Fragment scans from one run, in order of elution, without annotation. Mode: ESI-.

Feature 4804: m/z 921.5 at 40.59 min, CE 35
597.2; 8 | 759.3; 100 | 760.4; 33

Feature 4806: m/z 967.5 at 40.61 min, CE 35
919.0; 6 | 920.4; 6 | 921.4; 100 | 947.5; 4

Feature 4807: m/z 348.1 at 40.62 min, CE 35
207.0; 100 | 290.8; 24 | 304.1; 99 | 305.0; 5

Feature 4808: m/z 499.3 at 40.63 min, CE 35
453.1; 100

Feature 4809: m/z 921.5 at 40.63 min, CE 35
597.0; 5 | 710.1; 5 | 728.0; 3 | 759.4; 100 |
760.3; 33 | 874.7; 4

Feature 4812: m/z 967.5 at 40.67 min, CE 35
921.2; 100

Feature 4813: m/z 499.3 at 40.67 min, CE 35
453.2; 100 | 454.2; 8

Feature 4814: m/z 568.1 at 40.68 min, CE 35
207.1; 23 | 218.9; 4 | 304.1; 19 | 347.8; 100 |
432.5; 3 | 484.1; 4 | 498.7; 3 | 520.9; 21 |
521.8; 7 | 531.0; 4

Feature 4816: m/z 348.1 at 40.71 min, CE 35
207.0; 96 | 208.0; 3 | 290.9; 23 | 304.0; 100 |
305.0; 5

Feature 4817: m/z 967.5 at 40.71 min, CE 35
921.3; 100

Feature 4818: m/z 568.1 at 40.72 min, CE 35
206.9; 20 | 218.9; 5 | 304.0; 16 | 347.9; 100 |
498.9; 3 | 499.8; 5 | 500.7; 7 | 521.0; 12

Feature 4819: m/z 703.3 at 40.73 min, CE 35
220.9; 5 | 280.6; 7 | 311.2; 5 | 333.1; 6 |
340.8; 100 | 420.3; 5 | 453.1; 8 | 521.9; 10 |
523.8; 6 | 571.3; 6 | 578.4; 9 | 599.3; 66 |
600.3; 27 | 602.6; 6 | 621.1; 6 | 633.9; 9 |
635.8; 19 | 643.6; 11 | 644.5; 30 | 655.0; 15 |
656.3; 27 | 657.2; 23 | 657.9; 19 | 659.0; 20 |
661.1; 6 | 671.5; 7 | 672.2; 5 | 684.7; 27

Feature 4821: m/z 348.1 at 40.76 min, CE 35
207.0; 90 | 208.1; 3 | 290.8; 24 | 304.0; 100 |
305.0; 5

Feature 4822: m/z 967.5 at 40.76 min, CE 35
830.2; 3 | 921.3; 100 | 935.5; 4

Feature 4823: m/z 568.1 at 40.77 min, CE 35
207.1; 17 | 219.0; 6 | 304.1; 13 | 347.9; 100 |
348.9; 4 | 466.8; 3 | 500.7; 5 | 520.9; 5 |
521.7; 4 | 531.2; 3

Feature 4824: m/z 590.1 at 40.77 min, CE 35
207.1; 54 | 217.0; 4 | 304.1; 77 | 305.1; 4 |
348.0; 8 | 370.0; 14 | 419.2; 5 | 428.2; 6 |
448.9; 100 | 449.9; 8 | 452.8; 11 | 454.0; 8 |
454.9; 4 | 459.8; 5 | 462.4; 4 | 496.7; 7 |
516.8; 6 | 520.5; 21 | 522.7; 91 | 532.0; 75 |
533.0; 23 | 541.9; 5 | 542.9; 10 | 544.9; 14 |
545.7; 5 | 546.8; 11 | 566.8; 5 | 571.0; 13

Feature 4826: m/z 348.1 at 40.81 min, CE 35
207.0; 100 | 208.1; 4 | 290.8; 25 | 304.0; 97 |
305.1; 5

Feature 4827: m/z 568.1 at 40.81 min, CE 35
207.0; 20 | 218.8; 5 | 304.1; 12 | 347.9; 100 |
433.1; 3 | 498.7; 6 | 521.7; 7 | 549.0; 3

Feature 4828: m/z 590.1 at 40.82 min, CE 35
207.0; 100 | 208.0; 5 | 252.9; 6 | 276.8; 5 |
304.0; 83 | 370.1; 5 | 381.1; 5 | 448.9; 65 |
449.8; 16 | 461.0; 6 | 462.7; 9 | 482.1; 5 |
496.7; 12 | 506.3; 5 | 520.4; 12 | 521.1; 9 |
522.3; 32 | 522.9; 69 | 531.8; 75 | 532.8; 13 |
542.7; 10 | 543.7; 9 | 544.7; 13 | 546.0; 12 |
557.1; 6 | 566.7; 7 | 567.7; 10 | 570.5; 5

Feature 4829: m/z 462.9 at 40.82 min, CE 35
218.9; 6 | 221.0; 6 | 301.2; 3 | 394.5; 5 |
402.9; 3 | 403.8; 14 | 404.8; 100 | 405.9; 13 |
416.0; 9

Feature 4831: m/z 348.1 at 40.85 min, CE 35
206.9; 100 | 207.9; 5 | 290.8; 21 | 304.0; 94 |
305.1; 6

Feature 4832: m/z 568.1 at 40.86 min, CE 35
207.0; 20 | 218.9; 3 | 304.1; 21 | 347.8; 100 |
348.9; 9 | 498.8; 4 | 511.1; 5 | 522.0; 7

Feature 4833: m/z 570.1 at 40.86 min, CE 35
207.0; 27 | 304.1; 21 | 305.4; 3 | 347.8; 100 |
348.9; 36 | 349.9; 12 | 416.8; 6 | 467.2; 5 |
500.6; 3 | 501.8; 6 | 522.5; 6 | 523.9; 7 |
550.8; 3

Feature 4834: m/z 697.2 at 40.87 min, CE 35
206.9; 22 | 270.1; 19 | 347.8; 93 | 460.0; 12 |
536.3; 15 | 537.9; 49 | 539.0; 27 | 541.0; 19 |
575.2; 11 | 582.0; 13 | 592.8; 100 | 593.7; 13 |
599.4; 90 | 600.4; 40 | 601.2; 20 | 619.1; 44 |
620.0; 31 | 627.2; 13 | 628.3; 21 | 638.7; 12 |
640.8; 83 | 650.8; 31 | 651.4; 28 | 652.2; 37 |
653.1; 35 | 654.2; 29 | 657.1; 13 | 663.3; 21

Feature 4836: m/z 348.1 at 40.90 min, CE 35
207.0; 95 | 208.1; 5 | 290.9; 26 | 304.0; 100 |
305.1; 7

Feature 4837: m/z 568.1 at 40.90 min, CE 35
207.0; 21 | 219.0; 4 | 304.1; 11 | 305.0; 4 |
347.8; 100 | 498.3; 3 | 500.7; 4 | 519.4; 3 |
522.5; 3

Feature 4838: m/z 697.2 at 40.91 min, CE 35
207.0; 13 | 270.4; 10 | 347.8; 100 | 460.0; 9 |
494.1; 37 | 538.0; 16 | 539.0; 11 | 542.9; 12 |
556.0; 10 | 575.1; 13 | 593.0; 50 | 594.1; 29 |
599.3; 88 | 600.3; 14 | 601.4; 13 | 615.5; 9 |
619.0; 40 | 620.0; 30 | 638.9; 19 | 639.6; 9 |
640.8; 18 | 649.9; 16 | 651.3; 24 | 652.1; 45 |
653.1; 53 | 664.2; 9 | 677.8; 11 | 678.8; 10

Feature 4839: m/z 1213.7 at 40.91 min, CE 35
397.9; 47 | 423.7; 19 | 598.7; 35 | 626.9; 36 |
668.1; 24 | 727.6; 26 | 728.5; 65 | 888.5; 32 |
889.6; 19 | 904.4; 18 | 917.4; 18 | 921.6; 31 |
993.4; 29 | 1008.4; 29 | 1018.3; 25 | 1049.7; 21 |
1051.5; 92 | 1052.4; 47 | 1077.3; 19 | 1081.2; 46 |
1082.5; 21 | 1117.5; 67 | 1137.2; 30 | 1165.5; 100 |
1189.1; 28 | 1194.4; 65 | 1196.3; 20 | 1197.3; 58

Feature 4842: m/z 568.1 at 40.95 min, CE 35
207.1; 13 | 304.0; 16 | 347.8; 100 | 432.7; 3 |
500.7; 4 | 521.7; 6

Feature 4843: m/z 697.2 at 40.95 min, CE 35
207.0; 25 | 304.1; 27 | 310.1; 11 | 348.0; 82 |
415.8; 12 | 534.2; 10 | 538.1; 27 | 539.2; 23 |
557.1; 13 | 560.2; 22 | 561.1; 11 | 582.1; 25 |
593.0; 86 | 593.9; 15 | 599.4; 100 | 600.4; 41 |
618.8; 37 | 620.2; 18 | 627.4; 16 | 628.8; 13 |
638.9; 13 | 640.9; 38 | 649.4; 22 | 651.0; 26 |
651.8; 25 | 652.9; 64 | 653.8; 28 | 675.0; 11

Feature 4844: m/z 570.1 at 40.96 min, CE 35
207.1; 17 | 208.1; 4 | 304.1; 16 | 304.9; 3 |
347.8; 100 | 348.9; 41 | 349.9; 10 | 500.9; 5 |
501.8; 6 | 502.7; 8 | 522.8; 4 | 523.7; 8 |
525.1; 6 | 526.4; 8 | 550.9; 3

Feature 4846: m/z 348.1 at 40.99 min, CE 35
207.0; 94 | 208.0; 3 | 290.9; 25 | 304.0; 100 |
305.1; 4

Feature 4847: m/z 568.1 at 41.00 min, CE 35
207.0; 25 | 219.0; 4 | 304.1; 21 | 347.9; 100 |
348.9; 9 | 510.2; 5 | 520.6; 4 | 521.7; 6 |
522.9; 6

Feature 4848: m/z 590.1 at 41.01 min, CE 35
207.1; 69 | 279.3; 5 | 280.6; 7 | 304.0; 100 |
348.7; 5 | 394.8; 9 | 422.2; 6 | 448.9; 96 |
449.9; 17 | 452.7; 7 | 462.5; 18 | 463.1; 5 |
489.4; 5 | 506.8; 5 | 515.3; 5 | 520.7; 5 |
522.3; 24 | 522.9; 63 | 530.1; 5 | 532.0; 85 |
532.9; 33 | 541.9; 7 | 542.7; 6 | 543.7; 14 |
544.8; 15 | 557.1; 5 | 561.0; 7 | 567.2; 11

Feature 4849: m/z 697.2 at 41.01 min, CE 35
207.0; 24 | 211.4; 10 | 285.6; 11 | 287.1; 18 |
304.0; 39 | 347.9; 97 | 388.1; 11 | 452.0; 17 |
460.0; 13 | 538.0; 25 | 592.5; 35 | 593.2; 73 |
594.0; 43 | 599.4; 100 | 600.4; 28 | 601.5; 24 |
615.4; 16 | 619.0; 45 | 620.0; 38 | 628.1; 18 |
638.6; 32 | 649.7; 17 | 650.6; 16 | 651.4; 33 |
652.6; 57 | 653.7; 26 | 679.0; 9 | 679.9; 20

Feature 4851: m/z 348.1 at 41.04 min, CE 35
207.0; 100 | 208.0; 4 | 290.9; 25 | 304.0; 100 |
305.1; 7

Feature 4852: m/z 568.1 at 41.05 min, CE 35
206.9; 19 | 304.0; 13 | 347.9; 100 | 349.0; 4 |
484.0; 3 | 500.7; 6 | 521.8; 4

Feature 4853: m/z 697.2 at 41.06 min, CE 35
207.2; 17 | 304.0; 28 | 312.8; 11 | 347.8; 62 |
349.0; 13 | 494.1; 22 | 504.0; 10 | 537.9; 30 |
541.0; 24 | 560.4; 25 | 582.4; 11 | 593.1; 100 |
594.1; 17 | 599.4; 89 | 600.4; 15 | 601.5; 25 |
618.2; 10 | 619.1; 34 | 620.1; 23 | 628.4; 20 |
638.8; 19 | 640.8; 52 | 649.9; 15 | 650.6; 26 |
652.8; 34 | 654.0; 17 | 657.5; 21 | 663.3; 12

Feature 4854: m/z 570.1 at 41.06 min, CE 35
207.0; 15 | 208.0; 5 | 304.0; 22 | 305.0; 4 |
347.8; 100 | 348.8; 30 | 349.9; 10 | 456.8; 3 |
500.7; 10 | 501.8; 4 | 502.8; 4 | 522.9; 9 |
523.9; 4 | 525.0; 6 | 538.0; 3 | 551.5; 4

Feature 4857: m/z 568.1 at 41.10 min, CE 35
207.1; 16 | 304.1; 20 | 305.2; 3 | 347.8; 100 |
348.8; 5 | 500.7; 4 | 520.5; 4 | 521.8; 8 |
522.9; 3 | 534.0; 3

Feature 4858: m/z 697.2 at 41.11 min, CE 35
226.7; 12 | 270.2; 16 | 304.1; 11 | 347.9; 100 |
452.8; 11 | 460.1; 13 | 493.8; 16 | 538.0; 37 |
541.1; 11 | 550.3; 11 | 560.5; 18 | 582.0; 10 |
592.5; 18 | 593.1; 59 | 594.1; 22 | 599.3; 80 |
600.4; 83 | 601.4; 14 | 602.4; 8 | 607.9; 19 |
619.0; 52 | 628.3; 30 | 639.4; 16 | 640.6; 50 |
651.0; 33 | 653.0; 53 | 654.2; 17 | 663.1; 8

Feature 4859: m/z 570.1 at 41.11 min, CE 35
207.0; 15 | 208.1; 5 | 221.0; 5 | 304.1; 30 |
305.2; 6 | 347.9; 100 | 348.8; 37 | 350.0; 7 |
434.7; 4 | 469.2; 3 | 500.6; 10 | 501.6; 3 |
502.9; 9 | 522.6; 10 | 523.7; 8 | 524.8; 11 |
526.2; 4 | 538.0; 3 | 550.7; 4

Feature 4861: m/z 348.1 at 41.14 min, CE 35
207.0; 100 | 208.0; 4 | 290.9; 26 | 304.0; 91 |
305.1; 6

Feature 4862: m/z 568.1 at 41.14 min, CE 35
207.1; 21 | 218.9; 5 | 304.0; 19 | 347.9; 100 |
348.8; 7 | 498.8; 3 | 500.6; 4 | 521.5; 8

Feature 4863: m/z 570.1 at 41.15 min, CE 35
207.0; 18 | 220.8; 3 | 304.2; 20 | 347.8; 100 |
348.9; 30 | 349.9; 7 | 407.3; 4 | 500.9; 4 |
502.1; 4 | 502.8; 5 | 510.8; 3 | 524.1; 4 |
524.9; 7

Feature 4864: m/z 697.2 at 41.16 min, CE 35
304.1; 25 | 322.1; 10 | 347.8; 68 | 349.3; 10 |
372.2; 11 | 494.3; 12 | 533.0; 10 | 538.0; 28 |
560.7; 10 | 592.9; 65 | 593.8; 49 | 599.4; 100 |
600.5; 46 | 601.4; 19 | 604.0; 13 | 614.2; 10 |
618.9; 85 | 619.5; 9 | 620.1; 18 | 629.3; 20 |
637.1; 12 | 638.8; 16 | 640.8; 29 | 649.5; 33 |
650.9; 33 | 652.9; 47 | 654.1; 36 | 677.9; 9

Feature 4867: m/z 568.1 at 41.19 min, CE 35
207.1; 20 | 304.0; 13 | 347.3; 4 | 347.9; 100 |
500.0; 4 | 500.7; 4

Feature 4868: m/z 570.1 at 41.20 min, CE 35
207.0; 23 | 304.1; 13 | 305.2; 6 | 306.2; 4 |
347.8; 100 | 348.8; 37 | 349.9; 6 | 434.7; 4 |
443.1; 3 | 457.4; 4 | 485.0; 6 | 500.7; 3 |
502.9; 5 | 510.8; 4 | 550.2; 4

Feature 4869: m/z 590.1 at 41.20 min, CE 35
172.9; 5 | 207.0; 87 | 207.9; 8 | 304.0; 92 |
305.1; 13 | 348.8; 7 | 369.9; 6 | 413.4; 6 |
448.8; 100 | 449.8; 17 | 452.7; 13 | 455.0; 12 |
488.7; 5 | 513.0; 3 | 520.2; 9 | 521.0; 17 |
522.1; 23 | 522.9; 78 | 526.2; 4 | 531.9; 78 |
532.9; 11 | 542.2; 27 | 543.2; 7 | 544.8; 6 |
545.8; 9 | 546.7; 4 | 567.6; 5 | 571.5; 4

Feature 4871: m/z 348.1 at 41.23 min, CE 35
207.0; 94 | 208.1; 4 | 290.8; 24 | 304.0; 100 |
305.1; 6

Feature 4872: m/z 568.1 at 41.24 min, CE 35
207.0; 27 | 304.2; 17 | 347.8; 100 | 348.9; 3 |
432.7; 7 | 498.8; 4 | 499.8; 6 | 500.9; 3 |
510.6; 7 | 521.9; 5 | 534.2; 4

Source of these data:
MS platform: Thermo Scientific LTQ FT
